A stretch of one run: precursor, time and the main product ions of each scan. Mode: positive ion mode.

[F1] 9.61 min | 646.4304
[84.985, 10] / [124.026, 10] / [161.131, 10] / [177.114, 10] / [197.018, 11] / [223.094, 16] / [232.124, 10] / [234.150, 15] / [235.129, 9] / [262.146, 17] /
[283.119, 10] / [313.190, 10] / [316.226, 9] / [344.172, 10] / [381.294, 10] / [467.199, 10] / [586.445, 15] / [589.367, 10] / [590.384, 10] / [643.419, 10] /
[644.400, 19] / [646.425, 100]

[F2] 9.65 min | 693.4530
[193.075, 4] / [211.096, 5] / [227.128, 6] / [240.246, 4] / [311.293, 4] / [313.271, 5] / [409.768, 4] / [437.217, 9] / [495.267, 6] / [499.288, 4] /
[504.963, 4] / [505.346, 15] / [507.383, 4] / [551.328, 5] / [551.502, 12] / [552.508, 5] / [607.396, 5] / [608.385, 4] / [690.528, 4] / [691.434, 9] /
[691.512, 5] / [693.454, 100]

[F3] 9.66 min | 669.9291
[87.043, 21] / [88.045, 17] / [117.091, 23] / [132.101, 45] / [133.104, 30] / [166.125, 30] / [177.111, 32] / [196.156, 17] / [200.119, 63] / [227.125, 23] /
[229.139, 30] / [254.142, 16] / [261.165, 37] / [287.684, 17] / [346.219, 18] / [366.268, 18] / [397.220, 39] / [469.889, 18] / [647.410, 18] / [666.451, 19] /
[667.453, 20] / [669.933, 100]

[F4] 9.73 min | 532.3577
[136.098, 15] / [154.062, 11] / [166.089, 13] / [179.109, 13] / [183.219, 10] / [193.081, 13] / [210.120, 14] / [246.936, 12] / [252.124, 11] / [297.154, 16] /
[321.016, 12] / [335.292, 11] / [363.787, 11] / [365.268, 10] / [369.134, 10] / [393.308, 10] / [445.202, 11] / [475.268, 11] / [529.328, 13] / [529.422, 21] /
[530.344, 11] / [532.359, 100]

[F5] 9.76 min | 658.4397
[87.046, 70] / [108.083, 66] / [117.088, 95] / [118.084, 88] / [122.101, 77] / [125.131, 66] / [135.098, 53] / [157.110, 55] / [244.164, 50] / [254.139, 100] /
[265.194, 60] / [353.263, 52] / [371.694, 53] / [459.424, 59] / [471.363, 53] / [495.266, 63] / [534.357, 54] / [551.332, 60] / [601.433, 56] / [607.388, 95] /
[656.933, 50] / [658.430, 56]

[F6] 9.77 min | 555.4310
[107.050, 14] / [142.130, 14] / [163.114, 20] / [171.131, 14] / [182.880, 14] / [190.122, 16] / [208.128, 17] / [209.137, 19] / [234.110, 29] / [236.128, 100] /
[237.132, 32] / [252.120, 14] / [254.137, 46] / [255.132, 30] / [279.155, 19] / [386.231, 21] / [391.282, 69] / [392.282, 24] / [443.293, 14] / [498.353, 21] /
[553.383, 18] / [553.673, 18]

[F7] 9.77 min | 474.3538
[125.057, 12] / [125.061, 9] / [140.083, 9] / [153.054, 14] / [155.072, 13] / [171.066, 12] / [200.026, 8] / [232.096, 8] / [254.132, 8] / [291.265, 8] /
[357.156, 9] / [362.231, 42] / [363.166, 9] / [363.230, 8] / [364.333, 9] / [365.199, 11] / [427.278, 8] / [431.232, 8] / [471.372, 12] / [472.332, 22] /
[472.793, 8] / [474.353, 100]

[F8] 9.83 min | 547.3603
[117.084, 8] / [157.052, 9] / [157.084, 89] / [220.138, 10] / [250.001, 10] / [298.355, 10] / [301.140, 30] / [303.143, 8] / [304.953, 12] / [319.114, 8] /
[320.162, 9] / [413.266, 100] / [414.273, 37] / [415.270, 11] / [416.982, 9] / [430.052, 8] / [444.292, 10] / [468.867, 10] / [470.005, 10] / [544.478, 11] /
[544.540, 8] / [545.449, 13]

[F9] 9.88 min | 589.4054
[88.111, 12] / [123.120, 10] / [139.073, 10] / [199.131, 100] / [221.142, 10] / [225.106, 12] / [244.307, 9] / [249.131, 10] / [256.155, 10] / [322.932, 11] /
[349.377, 10] / [361.217, 12] / [413.260, 17] / [419.356, 9] / [448.307, 11] / [461.536, 9] / [479.377, 9] / [521.777, 9] / [528.341, 10] / [537.413, 10] /
[584.298, 9] / [587.806, 10]

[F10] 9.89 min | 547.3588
[89.059, 23] / [108.085, 26] / [157.083, 100] / [158.085, 28] / [204.174, 19] / [205.193, 19] / [220.129, 22] / [220.197, 22] / [226.252, 19] / [249.156, 19] /
[291.313, 19] / [301.143, 24] / [324.130, 20] / [377.229, 22] / [387.139, 19] / [413.262, 43] / [414.262, 68] / [434.251, 23] / [526.537, 20] / [527.811, 22] /
[529.374, 19] / [545.407, 25]

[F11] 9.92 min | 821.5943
[109.100, 14] / [133.090, 13] / [158.093, 15] / [159.146, 12] / [165.964, 17] / [179.213, 13] / [195.152, 17] / [219.127, 14] / [219.171, 12] / [258.173, 11] /
[284.261, 12] / [338.150, 12] / [431.158, 12] / [465.198, 12] / [476.287, 11] / [478.142, 13] / [507.333, 14] / [564.082, 14] / [631.394, 12] / [685.432, 29] /
[812.510, 14] / [821.594, 100]

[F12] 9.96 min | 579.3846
[111.050, 18] / [173.152, 11] / [176.068, 11] / [231.126, 10] / [294.286, 12] / [312.304, 10] / [321.134, 11] / [343.321, 10] / [396.877, 10] / [403.215, 10] /
[413.254, 11] / [465.247, 23] / [466.248, 11] / [467.267, 31] / [468.261, 19] / [479.456, 10] / [505.334, 12] / [508.651, 12] / [539.282, 10] / [576.418, 15] /
[577.367, 35] / [579.386, 100]

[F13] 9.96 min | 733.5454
[81.067, 9] / [115.077, 10] / [153.126, 10] / [185.993, 9] / [214.142, 11] / [242.279, 12] / [282.274, 9] / [285.171, 9] / [346.197, 9] / [413.155, 10] /
[429.289, 10] / [501.303, 9] / [589.513, 26] / [590.525, 10] / [591.532, 80] / [591.583, 20] / [592.539, 50] / [593.536, 10] / [607.384, 10] / [663.454, 11] /
[703.333, 9] / [733.544, 100]

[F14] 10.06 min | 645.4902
[133.088, 8] / [177.125, 9] / [184.886, 8] / [202.106, 7] / [263.123, 8] / [282.161, 8] / [283.157, 7] / [300.157, 9] / [308.012, 7] / [340.148, 7] /
[431.192, 9] / [584.621, 11] / [587.386, 12] / [591.819, 7] / [597.778, 9] / [625.654, 8] / [626.310, 8] / [641.943, 9] / [642.407, 11] / [642.952, 9] /
[643.330, 8] / [645.491, 100]

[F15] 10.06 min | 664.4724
[99.123, 10] / [123.116, 17] / [215.146, 12] / [219.169, 13] / [311.294, 18] / [354.210, 15] / [397.293, 11] / [439.202, 13] / [451.263, 11] / [495.263, 23] /
[496.271, 14] / [523.472, 100] / [524.469, 36] / [551.328, 20] / [552.329, 30] / [553.336, 13] / [607.388, 24] / [608.392, 13] / [661.457, 43] / [661.525, 14] /
[661.589, 12] / [662.456, 13]

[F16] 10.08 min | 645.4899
[90.973, 10] / [102.126, 11] / [112.037, 11] / [117.056, 10] / [155.070, 11] / [157.120, 21] / [162.051, 13] / [174.161, 17] / [181.131, 11] / [184.883, 12] /
[235.137, 12] / [247.840, 10] / [258.237, 13] / [281.143, 13] / [317.288, 10] / [342.037, 12] / [371.237, 12] / [391.230, 11] / [451.284, 11] / [593.314, 12] /
[605.007, 12] / [645.491, 100]

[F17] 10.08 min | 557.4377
[185.078, 7] / [193.197, 6] / [221.053, 7] / [239.139, 6] / [253.107, 7] / [253.189, 6] / [256.018, 6] / [275.083, 6] / [287.017, 5] / [300.288, 6] /
[321.986, 6] / [341.783, 5] / [349.314, 6] / [359.365, 6] / [414.214, 6] / [448.274, 6] / [452.869, 8] / [514.465, 6] / [548.759, 6] / [554.866, 7] /
[555.232, 5] / [557.436, 100]

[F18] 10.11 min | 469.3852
[99.082, 9] / [126.943, 4] / [143.068, 6] / [172.115, 12] / [173.076, 6] / [173.142, 4] / [198.962, 7] / [227.238, 6] / [227.906, 4] / [242.967, 7] /
[254.251, 7] / [258.128, 5] / [258.745, 5] / [273.263, 9] / [305.752, 5] / [334.069, 10] / [355.079, 7] / [357.085, 8] / [466.514, 5] / [467.298, 7] /
[467.328, 8] / [469.386, 100]

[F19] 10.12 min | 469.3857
[102.066, 4] / [121.003, 4] / [152.070, 3] / [184.888, 3] / [213.238, 3] / [238.009, 4] / [242.953, 3] / [254.240, 3] / [289.775, 3] / [302.089, 3] /
[311.092, 5] / [355.078, 3] / [385.190, 3] / [389.196, 3] / [417.490, 3] / [421.215, 3] / [427.032, 4] / [438.275, 3] / [463.768, 3] / [467.339, 3] /
[467.545, 3] / [469.385, 100]

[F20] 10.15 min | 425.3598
[88.075, 5] / [135.081, 4] / [137.132, 4] / [143.087, 3] / [150.085, 4] / [154.084, 4] / [165.092, 3] / [170.149, 5] / [181.038, 4] / [187.141, 4] /
[195.122, 5] / [203.043, 3] / [324.324, 6] / [331.338, 3] / [353.248, 4] / [382.293, 3] / [384.153, 3] / [405.381, 3] / [406.170, 3] / [423.204, 4] /
[423.310, 3] / [425.360, 100]

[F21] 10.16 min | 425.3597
[121.103, 2] / [135.118, 2] / [149.125, 3] / [170.160, 2] / [174.032, 2] / [195.964, 2] / [207.128, 3] / [230.247, 2] / [279.126, 3] / [309.119, 2] /
[314.782, 2] / [324.330, 2] / [324.363, 2] / [341.419, 2] / [355.209, 2] / [357.276, 2] / [361.195, 3] / [368.325, 2] / [407.176, 3] / [423.335, 2] /
[423.367, 2] / [425.360, 100]

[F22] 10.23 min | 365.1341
[67.914, 35] / [140.958, 53] / [183.186, 100] / [185.169, 48] / [192.118, 20] / [235.135, 35] / [265.083, 51] / [282.274, 22] / [285.298, 44] / [307.199, 34] /
[320.846, 48] / [338.308, 27] / [350.314, 25] / [363.321, 45] / [365.139, 32]

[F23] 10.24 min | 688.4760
[120.966, 17] / [164.010, 32] / [297.034, 9] / [308.152, 11] / [351.219, 8] / [364.216, 9] / [370.820, 9] / [523.468, 20] / [524.474, 9] / [545.458, 10] /
[546.447, 10] / [549.479, 9] / [551.503, 16] / [574.355, 10] / [576.354, 8] / [591.910, 8] / [628.459, 9] / [629.450, 9] / [643.443, 13] / [685.433, 31] /
[686.450, 42] / [688.474, 100]

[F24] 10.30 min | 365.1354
[97.103, 69] / [109.086, 74] / [158.959, 80] / [162.044, 38] / [183.188, 71] / [184.184, 77] / [184.883, 59] / [226.256, 64] / [247.096, 100] / [248.125, 60] /
[256.260, 38] / [268.994, 55] / [276.913, 65] / [284.285, 59] / [295.238, 64] / [304.117, 38] / [305.147, 55] / [315.185, 56] / [336.096, 50] / [363.322, 46]

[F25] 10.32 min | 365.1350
[128.108, 39] / [165.979, 100] / [171.016, 64] / [184.167, 71] / [197.079, 83] / [198.917, 93] / [247.064, 72] / [269.310, 42] / [276.334, 83] / [307.680, 83] /
[347.177, 64] / [350.303, 53] / [363.276, 78]

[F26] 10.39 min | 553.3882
[118.088, 25] / [122.939, 12] / [176.062, 20] / [265.141, 14] / [268.007, 12] / [284.814, 11] / [292.212, 12] / [293.212, 12] / [296.255, 13] / [297.092, 12] /
[311.293, 12] / [355.200, 14] / [385.180, 17] / [470.923, 12] / [492.779, 12] / [511.303, 14] / [513.394, 12] / [535.447, 20] / [550.626, 100] / [551.346, 25] /
[551.631, 45] / [553.383, 53]

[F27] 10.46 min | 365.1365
[90.977, 55] / [102.090, 49] / [181.177, 64] / [183.186, 99] / [183.970, 46] / [187.019, 32] / [198.236, 54] / [246.153, 43] / [256.263, 47] / [280.094, 32] /
[284.298, 30] / [284.325, 60] / [284.349, 41] / [340.704, 29] / [349.326, 77] / [350.311, 46] / [363.159, 44] / [363.243, 67] / [365.135, 100]

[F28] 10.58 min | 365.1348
[84.947, 71] / [109.102, 76] / [143.994, 100] / [157.012, 79] / [183.184, 81] / [184.167, 67] / [184.977, 83] / [209.875, 79] / [210.094, 53] / [305.149, 56] /
[309.143, 61] / [324.123, 46] / [324.330, 41] / [347.173, 33] / [349.314, 60] / [363.162, 51] / [363.327, 44] / [365.135, 44]

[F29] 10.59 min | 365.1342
[107.967, 63] / [124.110, 54] / [162.054, 74] / [183.180, 88] / [184.173, 61] / [184.891, 90] / [185.898, 39] / [212.237, 39] / [237.228, 51] / [238.252, 33] /
[313.000, 70] / [324.327, 51] / [349.329, 100] / [363.200, 40] / [363.371, 40]

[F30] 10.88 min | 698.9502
[87.045, 71] / [133.086, 65] / [140.064, 86] / [158.122, 73] / [175.138, 75] / [226.950, 74] / [233.073, 86] / [267.084, 65] / [315.184, 75] / [350.214, 62] /
[431.038, 67] / [484.326, 67] / [510.347, 71] / [545.360, 65] / [560.528, 75] / [562.705, 62] / [598.706, 67] / [639.397, 79] / [662.008, 65] / [682.355, 64] /
[695.472, 96] / [698.954, 100]

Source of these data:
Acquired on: maXis
Study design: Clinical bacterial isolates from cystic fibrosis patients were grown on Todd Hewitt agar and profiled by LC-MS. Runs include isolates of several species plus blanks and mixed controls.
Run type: blank
Study: CF Strains Todd Hewitt Agar
Repository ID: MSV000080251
